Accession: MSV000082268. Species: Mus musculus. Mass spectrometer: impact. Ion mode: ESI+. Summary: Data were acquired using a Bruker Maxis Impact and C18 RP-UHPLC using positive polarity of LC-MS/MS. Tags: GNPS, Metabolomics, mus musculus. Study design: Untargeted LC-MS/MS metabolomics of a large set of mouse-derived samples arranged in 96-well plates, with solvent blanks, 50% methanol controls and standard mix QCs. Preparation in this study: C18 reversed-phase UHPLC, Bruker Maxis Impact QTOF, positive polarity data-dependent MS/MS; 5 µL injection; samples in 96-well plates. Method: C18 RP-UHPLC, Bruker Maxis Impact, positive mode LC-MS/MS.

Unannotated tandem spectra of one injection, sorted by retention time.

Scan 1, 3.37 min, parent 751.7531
| m/z | rel. int. |
|---|---|
| 86.0975 | 42 |
| 132.1013 | 20 |
| 171.1135 | 16 |
| 175.0907 | 58 |
| 181.0967 | 14 |
| 187.1439 | 18 |
| 188.1044 | 32 |
| 199.1103 | 20 |
| 203.0864 | 100 |
| 215.1420 | 20 |
| 216.0993 | 37 |
| 233.1508 | 54 |
| 284.1606 | 16 |
| 316.1695 | 33 |
| 329.1827 | 39 |
| 330.1679 | 24 |
| 426.2357 | 20 |
| 583.8153 | 19 |
| 640.3606 | 35 |
| 640.8624 | 23 |
| 641.3597 | 19 |
| 658.3830 | 20 |
| 674.3738 | 19 |
| 708.0532 | 19 |
| 739.4140 | 22 |
| 745.7426 | 27 |
| 746.0830 | 25 |
| 746.4077 | 18 |

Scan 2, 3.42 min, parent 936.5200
| m/z | rel. int. |
|---|---|
| 129.1022 | 12 |
| 147.0766 | 11 |
| 173.1288 | 23 |
| 198.1241 | 7 |
| 201.1246 | 17 |
| 216.1013 | 7 |
| 226.1191 | 28 |
| 354.2145 | 35 |
| 355.2193 | 6 |
| 357.2159 | 11 |
| 425.2504 | 18 |
| 503.2485 | 9 |
| 524.3214 | 21 |
| 525.3242 | 8 |
| 622.8094 | 6 |
| 681.9146 | 7 |
| 730.4138 | 14 |
| 732.4330 | 28 |
| 732.9357 | 19 |
| 733.4384 | 9 |
| 781.9691 | 36 |
| 782.4739 | 34 |
| 782.9760 | 13 |
| 843.4935 | 22 |
| 844.5056 | 7 |
| 884.4669 | 9 |
| 884.9691 | 9 |
| 936.5187 | 100 |

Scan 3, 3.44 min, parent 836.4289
| m/z | rel. int. |
|---|---|
| 171.0773 | 53 |
| 173.0915 | 56 |
| 189.1237 | 100 |
| 242.1144 | 36 |
| 254.1154 | 39 |
| 272.1270 | 45 |
| 290.1719 | 48 |
| 296.1259 | 37 |
| 324.1562 | 75 |
| 329.1852 | 40 |
| 376.2035 | 36 |
| 437.2410 | 82 |
| 440.2349 | 64 |
| 489.7678 | 64 |
| 490.2704 | 37 |
| 540.2918 | 100 |
| 540.7935 | 59 |
| 597.8052 | 41 |
| 625.3232 | 41 |
| 648.3313 | 38 |
| 652.3307 | 37 |
| 653.3201 | 60 |
| 660.8497 | 41 |
| 705.3802 | 56 |
| 724.8599 | 41 |
| 751.4025 | 47 |
| 768.8831 | 52 |
| 769.3874 | 66 |

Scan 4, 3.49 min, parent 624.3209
| m/z | rel. int. |
|---|---|
| 477.9922 | 4 |
| 540.0078 | 11 |
| 558.0188 | 4 |
| 622.0317 | 100 |

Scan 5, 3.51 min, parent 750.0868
| m/z | rel. int. |
|---|---|
| 70.0666 | 20 |
| 86.0974 | 46 |
| 169.1337 | 100 |
| 175.0915 | 18 |
| 185.1654 | 92 |
| 188.1015 | 15 |
| 197.1296 | 57 |
| 198.1270 | 19 |
| 200.1035 | 54 |
| 201.0875 | 54 |
| 203.0864 | 41 |
| 211.1452 | 15 |
| 213.1601 | 40 |
| 218.1147 | 43 |
| 226.1191 | 78 |
| 233.1481 | 29 |
| 243.1454 | 16 |
| 310.2138 | 25 |
| 354.2149 | 47 |
| 407.2383 | 17 |
| 425.2535 | 59 |
| 428.2504 | 16 |
| 496.3280 | 17 |
| 524.3218 | 58 |
| 525.3252 | 22 |
| 621.3746 | 27 |
| 706.3650 | 25 |
| 720.4451 | 22 |

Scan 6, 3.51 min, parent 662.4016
| m/z | rel. int. |
|---|---|
| 86.0981 | 4 |
| 112.0857 | 2 |
| 129.1005 | 2 |
| 147.0773 | 2 |
| 169.0961 | 2 |
| 175.1174 | 2 |
| 183.1128 | 4 |
| 199.1129 | 2 |
| 200.1413 | 15 |
| 201.1432 | 2 |
| 203.1039 | 2 |
| 213.1231 | 2 |
| 228.1360 | 15 |
| 229.1398 | 2 |
| 253.1666 | 5 |
| 305.1625 | 7 |
| 322.1883 | 3 |
| 341.2189 | 4 |
| 344.1808 | 4 |
| 382.1813 | 1 |
| 418.2467 | 3 |
| 446.2447 | 2 |
| 497.3246 | 5 |
| 498.3085 | 3 |
| 515.3317 | 27 |
| 516.3335 | 7 |
| 645.3791 | 4 |
| 662.4029 | 100 |

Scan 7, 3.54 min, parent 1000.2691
| m/z | rel. int. |
|---|---|
| 189.0875 | 34 |
| 203.0855 | 41 |
| 219.1349 | 59 |
| 306.1671 | 29 |
| 316.1691 | 24 |
| 369.1787 | 21 |
| 399.1886 | 23 |
| 429.2007 | 22 |
| 435.2115 | 32 |
| 500.2374 | 30 |
| 674.3730 | 22 |
| 701.7174 | 29 |
| 702.0511 | 36 |
| 702.3835 | 26 |
| 707.7206 | 48 |
| 708.0549 | 53 |
| 708.3895 | 29 |
| 739.7472 | 20 |
| 769.0952 | 24 |
| 769.4272 | 32 |
| 769.7628 | 27 |
| 797.9388 | 40 |
| 798.4407 | 48 |
| 860.1281 | 70 |
| 860.4620 | 100 |
| 860.7952 | 74 |
| 861.1307 | 44 |
| 861.4640 | 24 |

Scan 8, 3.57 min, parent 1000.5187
| m/z | rel. int. |
|---|---|
| 86.0977 | 34 |
| 189.0874 | 49 |
| 199.1079 | 28 |
| 203.0856 | 58 |
| 219.1342 | 70 |
| 306.1668 | 46 |
| 316.1683 | 32 |
| 369.1776 | 29 |
| 399.1903 | 26 |
| 429.1999 | 27 |
| 435.2097 | 38 |
| 443.7138 | 27 |
| 500.2358 | 44 |
| 599.3036 | 30 |
| 701.7178 | 39 |
| 702.0508 | 42 |
| 702.3824 | 26 |
| 707.7201 | 46 |
| 708.0532 | 62 |
| 708.3846 | 38 |
| 769.0925 | 30 |
| 769.4263 | 35 |
| 797.9374 | 41 |
| 798.4406 | 60 |
| 860.1246 | 79 |
| 860.4593 | 100 |
| 860.7945 | 89 |
| 861.1288 | 42 |

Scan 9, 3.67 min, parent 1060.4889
| m/z | rel. int. |
|---|---|
| 216.0984 | 20 |
| 219.1333 | 17 |
| 268.1666 | 7 |
| 315.1657 | 15 |
| 324.1562 | 18 |
| 329.1845 | 8 |
| 333.1766 | 21 |
| 358.1960 | 8 |
| 411.1843 | 7 |
| 437.2387 | 14 |
| 446.2606 | 7 |
| 524.2715 | 9 |
| 551.2822 | 12 |
| 599.2653 | 9 |
| 652.3295 | 10 |
| 653.3296 | 7 |
| 672.3510 | 8 |
| 752.3876 | 7 |
| 769.4078 | 100 |
| 770.4119 | 31 |
| 771.4138 | 11 |
| 856.4408 | 34 |
| 857.4437 | 14 |
| 923.3432 | 8 |
| 924.4330 | 12 |
| 985.4811 | 10 |
| 1022.4037 | 25 |
| 1023.4094 | 13 |

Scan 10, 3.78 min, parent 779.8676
| m/z | rel. int. |
|---|---|
| 70.0659 | 8 |
| 120.0790 | 11 |
| 136.0743 | 26 |
| 157.0948 | 14 |
| 166.0851 | 11 |
| 183.1467 | 8 |
| 185.0902 | 28 |
| 211.1409 | 9 |
| 235.1416 | 24 |
| 236.1449 | 5 |
| 253.1155 | 23 |
| 254.1170 | 6 |
| 263.1363 | 12 |
| 268.1632 | 10 |
| 332.1587 | 6 |
| 350.1677 | 100 |
| 351.1708 | 32 |
| 352.1758 | 5 |
| 360.1879 | 5 |
| 369.2106 | 9 |
| 421.2021 | 9 |
| 451.1795 | 4 |
| 497.2639 | 13 |
| 631.3427 | 4 |
| 632.3325 | 6 |
| 639.8055 | 4 |
| 660.3295 | 7 |
| 759.4000 | 5 |

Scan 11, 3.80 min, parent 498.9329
| m/z | rel. int. |
|---|---|
| 70.0657 | 8 |
| 84.0802 | 4 |
| 120.0795 | 100 |
| 121.0826 | 11 |
| 129.1005 | 29 |
| 141.1000 | 12 |
| 147.1110 | 5 |
| 169.0953 | 15 |
| 186.1213 | 15 |
| 199.1056 | 14 |
| 217.1309 | 29 |
| 218.1341 | 4 |
| 219.1463 | 39 |
| 220.1492 | 6 |
| 227.0999 | 28 |
| 240.1311 | 4 |
| 245.1254 | 10 |
| 247.1406 | 17 |
| 258.1416 | 8 |
| 276.1527 | 6 |
| 316.1606 | 4 |
| 318.1783 | 4 |
| 326.1682 | 11 |
| 333.1873 | 4 |
| 404.2455 | 4 |
| 461.2666 | 9 |
| 462.2297 | 5 |
| 467.2503 | 6 |

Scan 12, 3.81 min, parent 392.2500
| m/z | rel. int. |
|---|---|
| 86.0961 | 14 |
| 120.0793 | 100 |
| 121.0826 | 9 |
| 233.1619 | 23 |
| 234.1652 | 3 |
| 245.1828 | 7 |
